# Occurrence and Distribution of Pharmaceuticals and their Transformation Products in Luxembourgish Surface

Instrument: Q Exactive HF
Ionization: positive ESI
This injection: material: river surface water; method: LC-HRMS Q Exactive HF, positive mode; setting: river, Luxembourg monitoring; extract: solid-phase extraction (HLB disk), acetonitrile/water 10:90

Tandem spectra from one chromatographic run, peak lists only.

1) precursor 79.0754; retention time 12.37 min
major (> 25 %):
61.0108 63.9979
moderate (5–25 %):
62.0187
minor (≤ 5 %):
62.9901

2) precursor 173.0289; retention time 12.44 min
major (> 25 %):
159.0133
moderate (5–25 %):
116.9663 130.9820 144.9976 156.9977 173.0290
minor (≤ 5 %):
101.0599 111.0442 155.0704

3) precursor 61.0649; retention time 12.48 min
major (> 25 %):
61.0399 61.0650
moderate (5–25 %):
61.0109 61.0843

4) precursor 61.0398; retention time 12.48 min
major (> 25 %):
61.0399 61.0650
moderate (5–25 %):
61.0109 61.0843

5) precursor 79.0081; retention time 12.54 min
major (> 25 %):
61.0108 63.9979
moderate (5–25 %):
62.0186
minor (≤ 5 %):
62.9901

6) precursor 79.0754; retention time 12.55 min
major (> 25 %):
61.0108 63.9979
moderate (5–25 %):
62.0186
minor (≤ 5 %):
62.9901

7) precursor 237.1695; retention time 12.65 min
major (> 25 %):
59.0494 103.0755 107.0857 119.0857 121.1014 135.0807 145.1012 149.0963 159.1167 163.0760 163.1120 173.0962 177.0912 177.1277 191.0705 191.1068 209.0810 219.1016 219.1134 219.1385 223.0632 237.1698

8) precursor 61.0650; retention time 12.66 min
major (> 25 %):
61.0399 61.0650
moderate (5–25 %):
61.0109 61.0843

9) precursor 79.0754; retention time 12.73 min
major (> 25 %):
61.0108 63.9979
moderate (5–25 %):
62.0186
minor (≤ 5 %):
62.9901

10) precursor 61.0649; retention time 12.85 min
major (> 25 %):
61.0399 61.0650
moderate (5–25 %):
61.0109 61.0843

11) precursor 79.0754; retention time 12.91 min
major (> 25 %):
61.0108 63.9979
moderate (5–25 %):
62.0186
minor (≤ 5 %):
62.9901

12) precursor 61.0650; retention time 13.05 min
major (> 25 %):
61.0399 61.0650
moderate (5–25 %):
61.0109 61.0844

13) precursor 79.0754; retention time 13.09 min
major (> 25 %):
61.0108 63.9979
moderate (5–25 %):
62.0186
minor (≤ 5 %):
62.9901

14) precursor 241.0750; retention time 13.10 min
major (> 25 %):
61.0109 165.0885
moderate (5–25 %):
181.1202 185.1327 213.1276
minor (≤ 5 %):
69.0336 135.0808 171.0804 179.1042 185.0967 195.1169 197.1151 209.1156 211.1304 213.0918 223.1128

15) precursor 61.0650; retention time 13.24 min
major (> 25 %):
61.0399 61.0650
moderate (5–25 %):
61.0109 61.0844

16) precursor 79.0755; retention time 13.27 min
major (> 25 %):
61.0108 63.9979
moderate (5–25 %):
62.0187
minor (≤ 5 %):
62.9901

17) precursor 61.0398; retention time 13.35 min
major (> 25 %):
61.0399 61.0650
moderate (5–25 %):
61.0109 61.0843

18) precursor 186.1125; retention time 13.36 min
major (> 25 %):
126.0915 186.1126
moderate (5–25 %):
83.0857
minor (≤ 5 %):
124.1203 168.1021

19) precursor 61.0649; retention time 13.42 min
major (> 25 %):
61.0399 61.0650
moderate (5–25 %):
61.0109 61.0843

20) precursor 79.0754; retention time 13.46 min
major (> 25 %):
61.0108 63.9979
moderate (5–25 %):
62.0186
minor (≤ 5 %):
62.9901

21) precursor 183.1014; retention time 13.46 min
major (> 25 %):
95.0857 123.0806 137.0963 165.0912 183.1016
moderate (5–25 %):
81.0700 93.0701 95.0493 99.0442 109.0650 109.1014 119.0857 121.1014 123.0444 123.1170 125.0596 137.0596 147.0805 151.0214 155.0858 165.0740 168.0940

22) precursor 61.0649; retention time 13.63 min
major (> 25 %):
61.0399 61.0650
moderate (5–25 %):
61.0109 61.0843

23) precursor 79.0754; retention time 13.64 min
major (> 25 %):
61.0108 63.9979
moderate (5–25 %):
62.0186
minor (≤ 5 %):
62.9901

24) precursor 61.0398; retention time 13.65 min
major (> 25 %):
61.0399 61.0650
moderate (5–25 %):
61.0109
minor (≤ 5 %):
61.0873

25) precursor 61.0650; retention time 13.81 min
major (> 25 %):
61.0399 61.0650
moderate (5–25 %):
61.0109
minor (≤ 5 %):
61.0873

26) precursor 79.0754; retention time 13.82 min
major (> 25 %):
61.0108 63.9979
moderate (5–25 %):
62.0187
minor (≤ 5 %):
62.9901

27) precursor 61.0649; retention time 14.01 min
major (> 25 %):
61.0399 61.0650
moderate (5–25 %):
61.0109
minor (≤ 5 %):
61.0872

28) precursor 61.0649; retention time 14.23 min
major (> 25 %):
61.0399 61.0650
moderate (5–25 %):
61.0109
minor (≤ 5 %):
61.0872

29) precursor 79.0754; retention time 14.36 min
major (> 25 %):
61.0108 63.9979
moderate (5–25 %):
62.0186
minor (≤ 5 %):
62.9901

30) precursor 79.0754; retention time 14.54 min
major (> 25 %):
61.0108 63.9979
moderate (5–25 %):
62.0186
minor (≤ 5 %):
62.9901

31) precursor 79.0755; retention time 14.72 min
major (> 25 %):
61.0108 63.9979
moderate (5–25 %):
62.0186
minor (≤ 5 %):
62.9901

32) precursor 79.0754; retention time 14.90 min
major (> 25 %):
61.0108 63.9979
moderate (5–25 %):
62.0187
minor (≤ 5 %):
62.9901

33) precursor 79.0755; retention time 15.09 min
major (> 25 %):
61.0108 63.9979
moderate (5–25 %):
62.0187
minor (≤ 5 %):
62.9901

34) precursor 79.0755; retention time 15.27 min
major (> 25 %):
61.0108 63.9979
moderate (5–25 %):
62.0187
minor (≤ 5 %):
62.9901

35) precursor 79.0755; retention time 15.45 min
major (> 25 %):
61.0108 63.9979
moderate (5–25 %):
62.0187
minor (≤ 5 %):
62.9901

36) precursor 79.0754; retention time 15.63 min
major (> 25 %):
61.0108 63.9979
moderate (5–25 %):
62.0187
minor (≤ 5 %):
62.9901

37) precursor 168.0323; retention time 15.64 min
major (> 25 %):
168.0326
minor (≤ 5 %):
86.0601 108.0810 108.0892 109.1015 112.0759 122.1047 123.1172 126.0915 140.0264 150.0916 150.0997 153.0700

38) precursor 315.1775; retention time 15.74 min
major (> 25 %):
177.0886 207.0992
moderate (5–25 %):
148.0429 315.1778
minor (≤ 5 %):
167.9939 253.1411 297.1487

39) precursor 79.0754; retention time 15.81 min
major (> 25 %):
61.0108 63.9979
moderate (5–25 %):
62.0187
minor (≤ 5 %):
62.9901

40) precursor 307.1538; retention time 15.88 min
major (> 25 %):
289.1802 307.1524
moderate (5–25 %):
81.0701 95.0858 107.0858 121.1014 123.0806 149.0235 151.0757 201.1273 229.1225 229.1585 243.1201 243.1379 243.1745 247.1517 247.1680 261.1477 261.1848 271.1688 289.1247 289.1430

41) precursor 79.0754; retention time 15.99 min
major (> 25 %):
61.0108 63.9979
moderate (5–25 %):
62.0187
minor (≤ 5 %):
62.9901

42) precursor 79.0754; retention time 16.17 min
major (> 25 %):
61.0109 63.9979
moderate (5–25 %):
62.0187
minor (≤ 5 %):
62.9901

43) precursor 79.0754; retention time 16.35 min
major (> 25 %):
61.0108 63.9979
moderate (5–25 %):
62.0187
minor (≤ 5 %):
62.9901

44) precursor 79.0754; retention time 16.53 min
major (> 25 %):
61.0109 63.9979
moderate (5–25 %):
62.0187
minor (≤ 5 %):
62.9901

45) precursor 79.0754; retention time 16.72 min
major (> 25 %):
61.0108 63.9979
moderate (5–25 %):
62.0187
minor (≤ 5 %):
62.9901

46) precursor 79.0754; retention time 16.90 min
major (> 25 %):
61.0109 63.9979
moderate (5–25 %):
62.0187
minor (≤ 5 %):
62.9901

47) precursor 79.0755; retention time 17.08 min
major (> 25 %):
61.0108 63.9979
moderate (5–25 %):
62.0187
minor (≤ 5 %):
62.9901

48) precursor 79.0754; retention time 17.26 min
major (> 25 %):
61.0109 63.9979
moderate (5–25 %):
62.0187
minor (≤ 5 %):
62.9901

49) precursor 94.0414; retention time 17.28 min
major (> 25 %):
94.0415
moderate (5–25 %):
66.0466
minor (≤ 5 %):
53.0388 65.0388 92.0578

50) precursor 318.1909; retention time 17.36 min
major (> 25 %):
95.0857 107.0857 109.1014 119.0857 121.1013 123.0805 135.0807 140.9918 216.0652 217.0686 233.0925 234.0958 254.1984 256.2630 258.1573 272.1741 272.2094 283.1362 286.1537 300.1060 300.1647 300.1997

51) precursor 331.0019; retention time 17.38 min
major (> 25 %):
98.9843
moderate (5–25 %):
176.9895 203.1068 271.1719 285.1850 299.1662 313.1795 317.1775
minor (≤ 5 %):
81.0700 95.0857 100.9885 107.0857 109.1013 121.1013 159.1171 174.9924 205.1956 267.1744 295.1698 313.1277 313.1438 313.2154

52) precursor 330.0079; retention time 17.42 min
major (> 25 %):
98.9844
moderate (5–25 %):
174.9925 178.1312 206.1259 266.1472 312.1675
minor (≤ 5 %):
81.0701 93.0700 95.0857 116.9949 176.9891 177.1276 205.1228 208.0488 238.1516 266.1622 284.1735 295.1364 298.1537 312.2020 316.1653

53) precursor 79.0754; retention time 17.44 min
major (> 25 %):
61.0108 63.9979
moderate (5–25 %):
62.0187
minor (≤ 5 %):
62.9901

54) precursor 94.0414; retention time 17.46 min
major (> 25 %):
94.0415
moderate (5–25 %):
66.0466
minor (≤ 5 %):
55.0181 65.0388 92.0577

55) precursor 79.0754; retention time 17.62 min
major (> 25 %):
61.0108 63.9979
moderate (5–25 %):
62.0187
minor (≤ 5 %):
62.9901

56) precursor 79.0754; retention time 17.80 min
major (> 25 %):
61.0108 63.9979
moderate (5–25 %):
62.0187
minor (≤ 5 %):
62.9901

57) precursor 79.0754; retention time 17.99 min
major (> 25 %):
61.0109 63.9979
moderate (5–25 %):
62.0187
minor (≤ 5 %):
62.9901

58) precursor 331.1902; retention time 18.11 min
major (> 25 %):
331.1886
moderate (5–25 %):
95.0857 107.0858 109.1015 119.0857 121.1014 147.1171 175.1482 221.1539 239.1790 267.1746 271.1692 285.1849 299.1651 313.1796 313.2161
minor (≤ 5 %):
69.0701 81.0701 133.1013 145.1015 295.1686 317.1760

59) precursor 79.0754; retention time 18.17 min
major (> 25 %):
61.0109 63.9979
moderate (5–25 %):
62.0187
minor (≤ 5 %):
62.9901

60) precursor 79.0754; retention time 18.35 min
major (> 25 %):
61.0109 63.9979
moderate (5–25 %):
62.0187
minor (≤ 5 %):
62.9901

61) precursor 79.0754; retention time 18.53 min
major (> 25 %):
61.0108 63.9979
moderate (5–25 %):
62.0187
minor (≤ 5 %):
62.9901

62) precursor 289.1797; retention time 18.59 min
major (> 25 %):
243.1744 271.1693 289.1785
moderate (5–25 %):
81.0700 95.0856 105.0699 107.0857 109.1014 119.0856 121.1013 133.1013 135.1169 145.1014 147.1167 161.1326 177.1277 229.1586 229.1954 243.2108 257.1531 271.2049 275.1647

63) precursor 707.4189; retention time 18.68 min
major (> 25 %):
635.3989 707.4128
moderate (5–25 %):
563.3776
minor (≤ 5 %):
675.4311
